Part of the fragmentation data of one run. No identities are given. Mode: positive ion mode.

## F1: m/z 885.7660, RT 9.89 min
59.063 | 14.1
588.502 | 0.7
868.724 | 1.7
882.842 | 0.5
882.893 | 0.5
882.943 | 0.8
885.761 | 100.0

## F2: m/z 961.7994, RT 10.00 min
59.063 | 3.8
370.359 | 0.6
599.495 | 0.7
876.712 | 11.2
901.730 | 10.9
903.737 | 8.2
926.888 | 0.6
944.863 | 0.5
958.697 | 1.0
961.799 | 100.0

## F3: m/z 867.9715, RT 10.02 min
88.113 | 14.8
547.468 | 11.4
550.486 | 13.8
563.802 | 62.2
564.805 | 60.8
565.812 | 18.9
577.509 | 48.5
578.520 | 44.2
579.527 | 92.1
580.533 | 100.0
594.498 | 17.6
597.493 | 21.2
601.532 | 10.3
611.876 | 16.9
611.899 | 18.7
612.890 | 19.0
799.706 | 14.2
851.733 | 16.3

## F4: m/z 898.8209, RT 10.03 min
261.220 | 4.5
262.224 | 3.9
263.235 | 3.7
339.286 | 3.0
574.490 | 3.0
575.495 | 3.7
597.488 | 15.1
598.491 | 45.1
599.497 | 65.0
600.505 | 73.7
601.510 | 83.0
602.522 | 49.7
603.525 | 53.5
627.526 | 4.1
863.741 | 14.4
880.744 | 3.2
881.751 | 100.0
895.908 | 5.0

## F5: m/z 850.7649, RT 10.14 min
548.480 | 1.2
549.480 | 4.4
550.489 | 8.6
551.494 | 10.4
552.499 | 9.5
553.505 | 5.8
574.492 | 1.6
575.494 | 5.7
576.499 | 12.4
577.506 | 11.3
578.514 | 6.8
579.519 | 5.1
603.518 | 2.8
604.533 | 5.9
605.535 | 4.7
606.546 | 0.9
833.743 | 3.4
850.771 | 100.0

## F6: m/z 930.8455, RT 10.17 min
74.098 | 3.9
75.101 | 0.7
88.114 | 1.3
102.128 | 15.4
575.502 | 0.8
599.504 | 0.9
601.510 | 0.9
602.535 | 1.3
628.531 | 0.9
630.602 | 0.7
648.503 | 0.7
648.629 | 1.6
912.849 | 0.8
912.884 | 1.8
913.717 | 0.7
927.725 | 2.5
927.758 | 1.4
930.837 | 100.0

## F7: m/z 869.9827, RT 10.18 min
233.186 | 32.4
264.271 | 28.5
549.485 | 38.9
571.469 | 35.3
573.495 | 84.2
575.509 | 97.7
577.518 | 19.9
588.607 | 35.8
597.476 | 61.8
599.476 | 29.3
599.508 | 100.0
603.521 | 22.7
782.565 | 60.8
852.812 | 21.5
853.716 | 37.7
853.755 | 43.1
855.743 | 27.0
855.780 | 21.6

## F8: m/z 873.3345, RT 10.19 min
261.221 | 5.6
263.236 | 9.0
313.273 | 5.1
337.274 | 4.2
573.486 | 47.8
574.490 | 34.5
575.500 | 100.0
576.504 | 64.7
577.516 | 30.1
578.520 | 23.4
599.501 | 93.4
600.505 | 55.6
601.518 | 35.8
602.520 | 29.4
838.736 | 9.6
855.743 | 29.8
856.745 | 65.0
870.985 | 4.3

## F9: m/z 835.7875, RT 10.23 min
535.473 | 21.5
536.476 | 37.9
537.489 | 51.9
538.492 | 91.4
548.475 | 7.4
549.488 | 8.3
550.493 | 16.6
561.489 | 46.9
562.492 | 95.5
563.502 | 16.0
564.506 | 34.6
575.505 | 44.9
576.508 | 100.0
577.520 | 5.9
578.519 | 14.5
589.519 | 5.9
590.519 | 13.1
818.734 | 6.4

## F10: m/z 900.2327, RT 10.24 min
339.291 | 4.1
575.506 | 9.0
576.510 | 16.1
577.515 | 5.0
599.505 | 50.1
600.508 | 92.4
601.518 | 69.9
602.523 | 100.0
603.531 | 41.2
604.540 | 37.1
605.544 | 8.9
625.520 | 7.1
626.525 | 18.3
627.530 | 6.0
864.756 | 7.8
865.759 | 3.7
882.766 | 56.2
883.769 | 27.5

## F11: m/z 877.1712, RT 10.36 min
263.236 | 4.1
264.240 | 4.3
265.250 | 3.9
575.503 | 37.8
576.505 | 83.9
577.509 | 94.8
578.519 | 79.3
579.523 | 85.2
580.529 | 7.0
601.518 | 33.6
602.521 | 86.6
603.524 | 100.0
604.534 | 21.0
605.540 | 16.5
841.756 | 6.0
859.765 | 35.7
860.768 | 2.7
873.989 | 4.6

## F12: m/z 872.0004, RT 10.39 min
572.468 | 15.1
573.483 | 47.9
574.493 | 32.0
575.506 | 100.0
576.487 | 12.8
576.512 | 27.2
577.527 | 19.7
598.493 | 11.5
599.505 | 63.7
600.516 | 13.5
600.529 | 7.7
601.526 | 22.6
614.621 | 9.7
836.753 | 12.3
854.716 | 13.3
854.760 | 19.3
855.734 | 29.0
857.750 | 24.0

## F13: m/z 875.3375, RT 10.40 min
239.237 | 2.5
245.227 | 2.3
263.238 | 6.8
265.254 | 4.0
313.275 | 3.9
339.291 | 3.4
575.503 | 93.0
576.507 | 55.3
577.518 | 89.8
578.522 | 53.2
601.518 | 100.0
602.523 | 60.7
603.536 | 14.4
604.537 | 13.3
840.753 | 4.3
857.762 | 10.3
858.765 | 25.6
872.996 | 3.3

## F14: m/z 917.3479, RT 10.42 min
610.880 | 1.0
611.881 | 13.6
612.886 | 83.7
613.893 | 61.2
614.897 | 8.8
914.419 | 1.8
917.347 | 100.0

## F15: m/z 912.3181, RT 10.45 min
203.179 | 3.8
264.269 | 6.9
269.226 | 5.0
287.238 | 6.9
339.291 | 4.0
591.534 | 75.7
607.855 | 13.5
608.863 | 15.7
609.870 | 13.9
610.875 | 10.7
611.881 | 7.0
612.883 | 4.6
613.519 | 17.9
614.624 | 9.5
625.520 | 18.9
894.864 | 62.7
895.773 | 17.6
912.316 | 100.0

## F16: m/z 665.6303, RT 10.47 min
135.116 | 1.6
147.116 | 2.3
149.132 | 1.2
161.132 | 2.8
175.148 | 1.7
189.162 | 1.0
215.179 | 1.1
233.228 | 1.1
243.210 | 1.6
244.214 | 1.1
257.225 | 1.2
259.244 | 1.1
287.273 | 1.2
367.336 | 3.9
368.338 | 6.5
369.352 | 70.7
370.356 | 100.0
648.578 | 1.7

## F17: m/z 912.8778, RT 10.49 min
264.268 | 15.1
269.226 | 6.5
287.237 | 11.1
565.521 | 14.2
589.521 | 5.1
591.532 | 96.1
599.500 | 8.7
609.869 | 5.5
611.498 | 5.4
613.523 | 24.6
614.628 | 19.2
615.531 | 11.5
625.522 | 21.7
627.527 | 7.2
630.624 | 18.1
632.634 | 59.5
894.860 | 100.0
895.773 | 27.3

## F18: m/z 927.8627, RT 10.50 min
315.268 | 10.2
339.290 | 7.0
577.520 | 42.9
578.523 | 64.4
603.535 | 27.7
604.538 | 48.1
606.553 | 10.1
625.519 | 10.4
626.524 | 21.6
627.535 | 42.6
628.538 | 82.7
629.551 | 11.3
630.553 | 22.5
653.551 | 28.3
654.555 | 65.9
892.785 | 11.5
910.796 | 100.0
924.855 | 6.5

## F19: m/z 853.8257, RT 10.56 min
551.505 | 10.2
552.507 | 34.9
553.509 | 58.8
554.514 | 45.0
577.520 | 10.2
578.524 | 49.5
579.526 | 100.0
580.530 | 97.3
582.540 | 1.7
607.555 | 1.8
836.783 | 3.6
851.107 | 1.7

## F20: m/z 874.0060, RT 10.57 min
264.264 | 8.8
265.271 | 9.1
573.485 | 14.4
574.496 | 40.1
574.591 | 8.7
575.505 | 86.5
576.508 | 100.0
577.525 | 61.2
578.521 | 13.0
599.507 | 39.5
600.508 | 91.7
601.517 | 51.6
601.548 | 15.6
602.515 | 6.7
602.532 | 15.4
603.549 | 14.5
856.745 | 41.4
856.838 | 18.5

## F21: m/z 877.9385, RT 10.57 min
239.238 | 2.5
265.253 | 6.4
266.257 | 3.9
313.275 | 2.2
339.291 | 2.9
575.506 | 9.3
576.509 | 17.6
577.519 | 77.5
578.522 | 100.0
579.536 | 16.5
580.103 | 4.5
580.534 | 14.8
603.534 | 58.8
604.539 | 88.1
605.557 | 2.3
606.549 | 5.0
860.782 | 20.6
875.008 | 6.2

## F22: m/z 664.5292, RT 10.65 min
278.279 | 3.0
367.332 | 2.6
367.351 | 5.2
369.351 | 100.0
495.261 | 2.0
495.280 | 2.0
496.265 | 29.4
552.318 | 15.0
552.359 | 6.4
608.397 | 15.7
608.413 | 16.8
629.555 | 6.9
629.642 | 4.6
647.559 | 7.0

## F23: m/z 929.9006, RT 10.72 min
289.252 | 9.2
579.534 | 8.8
580.539 | 13.0
602.523 | 17.3
604.537 | 12.5
605.549 | 53.2
606.553 | 100.0
607.566 | 14.1
608.566 | 27.7
627.533 | 39.0
628.536 | 79.5
629.549 | 37.0
630.551 | 80.9
631.567 | 10.2
632.569 | 20.1
656.568 | 19.2
894.801 | 8.8
912.808 | 60.1

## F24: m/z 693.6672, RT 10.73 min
135.117 | 1.8
147.117 | 2.6
149.132 | 1.1
161.133 | 2.9
162.135 | 1.1
175.148 | 1.6
189.164 | 1.0
215.180 | 1.3
233.227 | 1.3
243.211 | 2.0
244.215 | 1.2
257.226 | 1.1
259.243 | 1.3
287.276 | 1.2
369.353 | 77.1
370.357 | 100.0
676.613 | 1.9

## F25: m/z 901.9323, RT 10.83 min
263.237 | 2.3
265.256 | 2.6
578.521 | 4.3
579.533 | 13.1
581.121 | 2.4
599.505 | 5.4
600.507 | 4.9
601.520 | 43.4
602.522 | 100.0
602.615 | 5.2
603.534 | 28.9
604.534 | 46.0
628.544 | 4.0
866.834 | 3.5
884.736 | 2.9
884.786 | 19.2
884.855 | 2.4
901.922 | 3.7

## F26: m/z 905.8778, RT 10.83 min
265.251 | 2.1
575.502 | 1.5
576.505 | 3.1
577.518 | 4.2
578.523 | 7.1
603.535 | 44.7
604.538 | 80.1
605.550 | 60.2
606.553 | 100.0
607.565 | 7.3
608.570 | 13.8
631.565 | 4.4
632.569 | 11.7
888.814 | 7.1
902.943 | 2.4

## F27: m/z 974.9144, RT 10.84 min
88.079 | 0.5
88.113 | 10.5
602.510 | 0.7
603.563 | 0.9
674.600 | 1.0
871.771 | 2.1
872.748 | 1.1
872.775 | 3.0
873.785 | 22.3
957.820 | 0.9
957.961 | 1.2
971.780 | 0.6
974.916 | 100.0

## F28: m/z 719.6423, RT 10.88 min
109.103 | 0.7
135.114 | 0.9
147.119 | 2.8
149.128 | 0.6
161.134 | 1.1
165.165 | 0.8
175.143 | 0.7
179.180 | 0.9
257.236 | 1.0
313.289 | 0.6
351.292 | 0.9
369.351 | 35.8
370.345 | 1.0
370.360 | 0.9
659.617 | 3.6
702.377 | 1.7
719.635 | 100.0

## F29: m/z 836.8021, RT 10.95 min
184.073 | 3.7
521.469 | 1.8
537.525 | 71.2
549.488 | 4.2
551.496 | 2.4
551.523 | 1.8
563.539 | 97.0
565.558 | 14.9
577.520 | 24.6
591.560 | 2.3
651.524 | 1.9
653.614 | 2.0
776.592 | 1.8
777.596 | 2.0
801.834 | 1.7
819.783 | 11.0
819.816 | 2.5
836.799 | 100.0

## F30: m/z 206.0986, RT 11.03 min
64.930 | 4.3
85.945 | 5.6
88.113 | 12.1
97.104 | 6.0
104.995 | 11.7
105.954 | 7.0
114.935 | 4.9
119.026 | 23.6
121.022 | 5.0
128.954 | 8.6
149.021 | 53.7
150.024 | 100.0
164.952 | 21.4
169.972 | 9.9
170.966 | 8.9
171.103 | 7.8
187.996 | 6.2
189.075 | 4.2

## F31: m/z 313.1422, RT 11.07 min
65.038 | 2.5
67.051 | 2.8
91.054 | 71.5
102.128 | 1.1
104.993 | 1.7
105.033 | 2.0
121.025 | 3.8
147.120 | 2.1
149.023 | 100.0
170.108 | 3.0
205.088 | 31.0
229.196 | 3.4
239.076 | 6.2
253.048 | 2.7
269.027 | 6.5
269.038 | 4.7
278.152 | 3.8
313.144 | 39.6

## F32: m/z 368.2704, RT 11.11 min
88.113 | 100.0
89.115 | 45.8
90.118 | 6.2
102.093 | 3.1
102.128 | 2.0
199.964 | 6.2
203.188 | 1.0
302.160 | 1.5
323.310 | 3.8
368.271 | 59.3

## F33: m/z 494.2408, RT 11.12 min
88.113 | 2.2
102.128 | 38.1
103.087 | 1.2
103.131 | 9.6
161.134 | 1.5
167.995 | 5.8
179.145 | 1.2
226.999 | 1.3
241.194 | 3.0
277.214 | 9.8
293.186 | 4.6
295.234 | 4.6
309.249 | 2.4
325.218 | 2.6
325.231 | 5.3
459.885 | 1.2
476.233 | 78.9
494.243 | 100.0

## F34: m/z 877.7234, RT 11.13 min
575.512 | 2.1
576.511 | 4.0
577.521 | 54.7
578.523 | 100.0
579.524 | 3.1
580.534 | 2.0
597.483 | 2.1
603.534 | 33.3
604.539 | 62.8
860.782 | 4.9

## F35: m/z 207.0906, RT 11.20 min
65.922 | 4.3
80.952 | 21.4
121.974 | 29.1
123.034 | 5.9
124.936 | 77.1
129.955 | 24.1
151.030 | 71.3
165.966 | 100.0
170.960 | 20.7
207.090 | 38.0

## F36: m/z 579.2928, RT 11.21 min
301.141 | 100.0
579.296 | 19.3

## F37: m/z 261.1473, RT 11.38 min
79.059 | 6.7
84.962 | 3.5
98.975 | 100.0
99.980 | 44.2
116.980 | 8.1
140.005 | 8.9
141.008 | 8.9
142.034 | 13.4
158.998 | 9.5
160.035 | 61.7
201.064 | 5.3
203.119 | 10.7
220.092 | 11.1
220.109 | 5.6
242.967 | 17.5
242.976 | 5.8
244.119 | 38.1
244.156 | 5.9

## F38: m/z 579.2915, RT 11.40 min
301.142 | 100.0
579.296 | 18.6

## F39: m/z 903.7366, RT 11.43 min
601.519 | 2.3
602.524 | 3.7
603.534 | 15.8
604.539 | 31.2
605.551 | 2.1
606.554 | 3.2
621.485 | 1.0
623.501 | 1.1
630.548 | 0.7
886.798 | 2.5
903.747 | 100.0

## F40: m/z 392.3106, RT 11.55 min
57.072 | 1.9
71.086 | 3.0
113.132 | 2.5
114.136 | 1.2
121.028 | 2.1
149.023 | 100.0
150.026 | 49.1
167.034 | 12.9
168.037 | 6.9
261.151 | 1.1
262.152 | 2.3
279.159 | 3.8
280.164 | 7.1

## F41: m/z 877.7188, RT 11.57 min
576.511 | 3.2
577.515 | 56.4
578.524 | 100.0
579.533 | 2.2
580.539 | 2.4
603.534 | 25.6
604.535 | 69.7
860.785 | 4.7

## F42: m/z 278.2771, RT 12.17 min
98.976 | 2.5
121.028 | 4.3
149.023 | 100.0
158.012 | 5.3
205.086 | 14.3

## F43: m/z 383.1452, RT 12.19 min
301.141 | 100.0
365.318 | 1.3
383.146 | 11.0

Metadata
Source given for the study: Homo sapiens
This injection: clinical group: Pre-diabetic; neuropathy: Neuropathy; method: reversed-phase LC-MS QTOF positive mode
Project: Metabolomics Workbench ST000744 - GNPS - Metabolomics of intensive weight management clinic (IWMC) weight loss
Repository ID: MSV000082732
